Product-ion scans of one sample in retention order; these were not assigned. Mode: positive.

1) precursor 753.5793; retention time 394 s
133.090 1
184.074 1
371.229 1
570.518 13
612.523 1
694.514 22
753.588 100

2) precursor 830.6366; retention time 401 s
184.073 14
647.496 7
771.493 10
772.582 100
830.640 27

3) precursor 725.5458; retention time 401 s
119.085 3
203.181 5
204.179 5
266.280 6
267.286 5
269.229 4
270.232 4
279.266 3
280.269 3
361.274 74
362.277 100
364.260 61
365.262 44
438.301 3
484.274 4
484.290 4
485.278 9
566.506 5
584.512 43
707.511 5
707.535 3

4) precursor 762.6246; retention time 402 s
124.999 5
184.073 100
185.076 52
186.077 25
760.157 7

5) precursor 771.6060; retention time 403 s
146.981 1
184.072 23
185.075 3
186.078 2
478.337 1
504.349 2
577.510 2
599.498 5
723.490 9
760.582 63
761.586 2
771.598 100

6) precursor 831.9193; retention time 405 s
184.074 54
185.077 5
649.505 7
744.566 10
744.587 9
761.592 2
773.515 2
773.571 8
773.630 5
806.575 2
807.546 5
810.598 70
811.600 100
812.603 43

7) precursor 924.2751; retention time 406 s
267.002 5
281.050 9
341.016 13
355.074 22
371.104 31
429.086 19
445.119 16
503.107 11
673.514 3
723.484 5
782.536 9
782.554 6
810.592 3
835.610 7
836.602 28
837.599 8
837.626 5
864.520 4
889.214 6
889.245 4
889.282 4
924.275 100

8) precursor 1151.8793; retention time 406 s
184.073 9
185.078 2
599.497 3
600.492 2
723.473 5
723.513 4
724.495 5
760.581 98
761.588 73
782.563 100
782.614 2
783.564 52
810.588 1
811.623 2
835.609 3
856.571 1
856.616 3

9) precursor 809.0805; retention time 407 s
146.981 5
184.073 100
185.076 4
603.523 4
625.515 22
626.517 4
673.504 6
674.517 8
723.492 8
749.508 30
760.582 43
761.587 38
782.565 42
783.568 42
784.596 4
786.602 5
787.610 4
788.611 4
789.610 4
797.508 10
798.516 8
809.084 32

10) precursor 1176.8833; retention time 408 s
184.071 9
756.554 3
760.579 44
761.569 18
761.619 5
775.596 4
782.566 58
783.567 31
786.579 6
786.608 40
787.588 4
805.650 4
808.593 9
810.605 46
811.596 14
811.628 5
832.576 21
832.599 21
833.580 22
834.602 37
834.633 5
1176.870 100

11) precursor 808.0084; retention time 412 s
184.073 45
185.076 5
625.533 1
786.600 68
787.603 100
788.607 45

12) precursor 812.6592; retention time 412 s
86.098 2
125.000 6
184.072 100
185.075 51
186.077 25
525.373 3
810.011 12

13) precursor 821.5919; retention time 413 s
184.074 33
185.076 5
526.318 3
649.513 12
650.523 3
652.537 1
773.513 13
786.605 2
787.588 2
787.634 1
808.587 3
809.579 1
809.602 2
810.601 100
811.606 9
812.576 1
812.620 2
813.595 1
813.624 1
814.596 2

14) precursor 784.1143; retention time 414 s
86.095 3
125.003 3
184.074 100
185.076 8
578.526 2
758.579 6
763.583 7
782.562 3

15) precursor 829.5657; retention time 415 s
184.073 15
341.298 2
465.344 7
506.289 1
506.365 9
526.328 10
550.337 3
603.540 1
627.528 3
646.500 2
677.451 2
687.439 9
787.599 10
789.468 3
789.492 1
808.570 1
810.596 2
810.619 1
811.592 2
813.065 1
827.068 2
829.573 100

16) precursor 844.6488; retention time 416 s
184.073 11
786.599 100
844.651 23

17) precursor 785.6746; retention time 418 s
184.073 100
185.076 13

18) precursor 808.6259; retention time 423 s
146.981 8
184.073 13
603.534 17
625.515 68
749.508 100
805.998 5

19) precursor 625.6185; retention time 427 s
59.064 1
73.080 2
74.069 1
74.099 17
88.114 3
252.269 5
264.269 18
270.270 6
282.290 2
283.263 7
284.270 5
297.285 3
298.274 3
312.290 1
312.304 2
504.506 1
516.494 2
516.510 2
534.519 53
552.511 2
552.542 17
625.616 100

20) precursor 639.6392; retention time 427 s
88.114 50
252.268 1
264.269 5
282.279 1
516.512 2
534.523 21
552.532 8
622.300 1
622.328 1
622.408 1
639.639 100

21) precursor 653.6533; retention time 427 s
101.109 2
102.129 44
252.271 1
254.271 1
264.268 20
265.271 15
266.276 6
282.281 3
284.285 1
506.522 1
516.512 1
516.530 2
517.522 2
518.522 3
534.525 42
535.528 19
536.529 69
552.533 24
553.544 9
554.540 20
636.520 1
653.652 100

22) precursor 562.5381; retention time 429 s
88.113 1
89.062 3
133.087 4
151.096 1
159.078 2
177.110 1
195.123 26
201.088 3
265.176 1
282.282 1
300.290 2
363.313 4
377.326 4
471.386 2
517.460 35
527.412 1
527.441 9
545.456 3
545.475 1
545.507 2
562.540 100

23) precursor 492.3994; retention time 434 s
60.082 3
88.117 4
100.114 5
101.120 4
102.128 100
147.112 2
175.102 1
251.043 7
307.110 11
363.177 26
419.231 16
475.204 2
475.290 10
475.304 15
492.404 60

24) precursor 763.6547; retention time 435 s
86.098 3
125.000 8
184.073 100
185.075 44
510.356 2
511.357 4
761.167 12

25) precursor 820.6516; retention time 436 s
184.074 22
580.535 2
721.556 2
760.506 1
762.599 100

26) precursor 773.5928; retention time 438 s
124.999 3
184.073 100
185.076 10
579.526 4
601.514 6
725.512 12
762.593 87
763.595 3

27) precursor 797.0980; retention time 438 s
86.099 2
125.000 4
184.073 100
725.509 2
784.579 7
785.564 2
785.596 5
794.063 2
797.098 4

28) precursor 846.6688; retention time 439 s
184.073 13
663.530 1
759.566 3
763.600 6
787.527 2
788.613 100

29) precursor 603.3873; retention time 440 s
88.112 100
89.114 15
133.089 4
138.066 3
212.111 1
265.274 4
271.207 19
279.115 45
335.168 13
335.186 7
526.212 4
585.532 2
586.429 11

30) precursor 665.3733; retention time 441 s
159.079 4
215.143 10
223.049 2
241.059 3
259.071 4
271.205 7
279.114 6
297.124 4
305.032 3
315.133 3
335.176 7
353.181 3
361.096 5
417.155 4
493.187 3
511.199 7
549.250 4
567.260 42
605.314 48
623.322 100
630.535 6
665.371 43

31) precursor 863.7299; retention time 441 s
184.072 73
185.076 7
762.594 100
763.597 4

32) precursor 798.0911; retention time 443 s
146.982 4
184.073 61
185.077 7
601.516 8
602.524 4
627.538 7
628.531 6
650.573 4
725.509 13
726.507 10
751.525 14
752.522 7
762.600 23
763.613 3
774.572 4
784.580 100
785.586 68
785.651 6
788.621 17
789.615 16
790.619 10
798.094 72

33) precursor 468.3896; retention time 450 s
71.089 2
88.117 2
89.061 7
117.085 1
133.083 12
177.112 9
239.148 2
283.175 54
381.214 2
451.360 23
451.453 2
468.386 100

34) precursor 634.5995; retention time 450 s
119.086 1
133.099 1
171.116 1
187.150 1
189.163 1
203.179 5
239.147 2
239.234 1
257.249 2
259.242 1
269.225 6
287.237 13
313.273 100
361.275 16
599.505 17
617.510 30

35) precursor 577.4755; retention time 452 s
149.101 1
191.099 1
223.132 1
265.183 1
413.262 4
445.371 2
490.246 1
517.460 42
560.232 3
560.393 2
568.927 3
575.548 1
577.482 100

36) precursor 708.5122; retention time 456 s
439.201 3
495.265 19
551.329 24
607.390 36
663.453 69
708.509 100

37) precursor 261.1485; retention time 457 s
82.997 31
89.063 16
89.115 11
98.974 100
99.979 11
139.999 27
159.038 32
177.057 15
200.973 32
201.093 32
244.126 53

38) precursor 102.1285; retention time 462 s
53.007 1
57.073 1
58.069 4
59.902 1
60.047 59
60.084 36
74.099 3
102.128 100

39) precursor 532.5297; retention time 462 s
55.020 3
89.006 3
89.061 9
115.019 2
133.086 5
143.015 24
151.096 46
161.024 3
177.109 2
309.185 1
319.282 3
329.212 33
333.294 9
347.228 2
347.310 3
403.220 2
515.347 4
515.364 1
515.412 83
515.506 4
530.825 3
532.528 100

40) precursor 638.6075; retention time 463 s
283.260 10
300.291 1
311.293 10
337.275 1
338.270 3
338.288 2
339.287 6
340.295 4
341.296 3
356.342 1
601.510 2
602.537 1
602.586 1
603.520 55
620.606 3
621.298 2
621.320 3
621.490 1
621.532 4
638.605 100

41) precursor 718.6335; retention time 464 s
100.114 23
184.073 79
185.079 13
319.193 7
577.534 11
611.250 5
658.498 6
718.628 100

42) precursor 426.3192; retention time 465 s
69.070 1
88.113 1
102.130 1
104.111 1
118.919 1
136.933 1
162.946 15
166.061 1
180.955 1
184.079 1
222.023 3
264.270 9
307.208 3
343.167 1
383.158 1
396.781 1
404.321 2
409.179 1
417.313 15
426.318 100

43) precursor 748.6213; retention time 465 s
184.073 15
311.294 1
607.564 49
748.613 100

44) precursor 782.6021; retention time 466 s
184.072 31
362.276 2
363.280 3
421.323 2
641.584 100
723.493 3

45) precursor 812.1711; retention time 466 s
184.073 91
185.076 8
626.582 19
627.578 9
628.586 18
652.597 22
653.605 11
750.567 17
750.596 11
751.572 15
751.596 9
752.573 22
777.590 15
782.620 10
787.665 73
788.609 13
788.671 69
809.564 12
809.645 100
810.576 10
810.648 81
812.166 59

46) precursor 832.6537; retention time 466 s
146.983 1
184.074 3
390.377 1
612.585 1
612.608 3
627.514 1
630.620 4
649.514 10
652.622 2
670.630 6
691.601 3
773.466 1
773.508 11
774.636 8
792.559 2
803.121 4
830.002 1
832.654 100

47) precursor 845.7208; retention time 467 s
184.074 19
465.347 1
683.631 2
758.570 6
769.640 1
776.595 2
786.540 3
787.599 15
787.665 100

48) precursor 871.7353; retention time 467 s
184.073 16
812.560 2
813.682 100
871.733 19

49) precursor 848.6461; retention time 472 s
184.073 13
789.484 2
789.568 2
790.629 51
835.656 1
848.648 100

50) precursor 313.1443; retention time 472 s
65.040 4
88.112 5
91.055 81
95.094 2
101.117 3
121.026 5
149.023 100
205.086 26
296.208 5
313.147 60

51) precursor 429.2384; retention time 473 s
59.072 1
88.113 5
89.118 2
102.129 1
103.131 2
109.104 1
145.096 2
149.015 1
149.098 1
163.100 1
163.116 4
165.092 14
177.089 3
191.104 1
205.124 4
233.155 1
331.255 2
341.021 2
359.284 3
401.330 1
401.353 2
429.241 100

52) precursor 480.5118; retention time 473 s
88.113 33
89.116 13
90.121 1
100.118 1
228.233 1
256.259 1
284.294 1
420.304 2
420.326 3
480.513 100

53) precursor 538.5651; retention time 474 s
59.063 28
88.109 4
88.114 8
109.102 5
111.119 3
167.146 4
413.264 16
463.491 15
464.490 17
521.480 29
521.515 28
521.548 22
538.559 100

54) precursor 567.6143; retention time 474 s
88.113 54
509.498 68
549.556 19
550.507 26
567.622 100

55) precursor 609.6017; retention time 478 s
59.064 12
88.113 5
142.052 2
497.289 3
609.603 100

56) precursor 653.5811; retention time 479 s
59.063 36
88.112 2
102.130 2
250.249 2
297.271 1
298.278 2
312.302 6
413.269 3
635.602 10
635.638 4
653.576 100

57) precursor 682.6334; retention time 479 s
59.061 2
88.112 24
100.114 3
132.131 2
265.259 3
369.356 10
413.264 9
483.368 4
495.252 3
496.261 3
497.256 4
497.306 2
552.337 5
553.330 12
608.399 9
609.411 14
646.607 7
664.455 7
664.612 25
664.654 6
665.459 73
682.628 100

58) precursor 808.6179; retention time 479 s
184.073 19
603.535 7
625.516 24
625.628 9
667.599 100
748.623 3
749.510 40
749.622 23

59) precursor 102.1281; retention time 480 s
57.075 1
58.068 4
59.900 1
60.048 45
60.085 39
74.100 2
102.130 100

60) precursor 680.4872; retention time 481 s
59.063 7
439.199 4
495.265 17
551.327 23
607.391 30
663.448 100
663.561 2

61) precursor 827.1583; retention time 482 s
125.000 1
184.072 11
512.359 1
600.599 1
601.604 1
612.595 3
630.603 1
631.608 2
641.601 3
642.602 3
643.616 4
766.593 2
767.599 10
790.640 2
797.628 5
821.180 1
821.652 2
823.667 1
824.520 2
824.644 1
825.638 1
827.153 100

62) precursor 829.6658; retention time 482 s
184.073 100
185.076 25
186.078 6
640.594 11
646.485 6
652.598 13
764.588 21
769.535 4
770.501 11
776.593 26
811.657 4
821.013 4
823.661 99
824.668 6

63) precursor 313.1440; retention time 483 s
65.041 3
88.111 5
91.055 71
139.087 3
140.121 2
149.023 100
169.966 1
179.068 3
205.082 25
212.145 2
221.164 3
239.072 2
253.141 4
271.097 2
296.191 2
313.144 50

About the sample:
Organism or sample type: Rattus norvegicus
Study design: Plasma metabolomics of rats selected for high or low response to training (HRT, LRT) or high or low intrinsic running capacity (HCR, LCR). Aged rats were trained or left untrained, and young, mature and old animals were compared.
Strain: high capacity runner (HCR)
Sex: Male
Treatment: untrained control
Method: RP LC-QTOF
Material: plasma
Time: 14 week of age
Dataset: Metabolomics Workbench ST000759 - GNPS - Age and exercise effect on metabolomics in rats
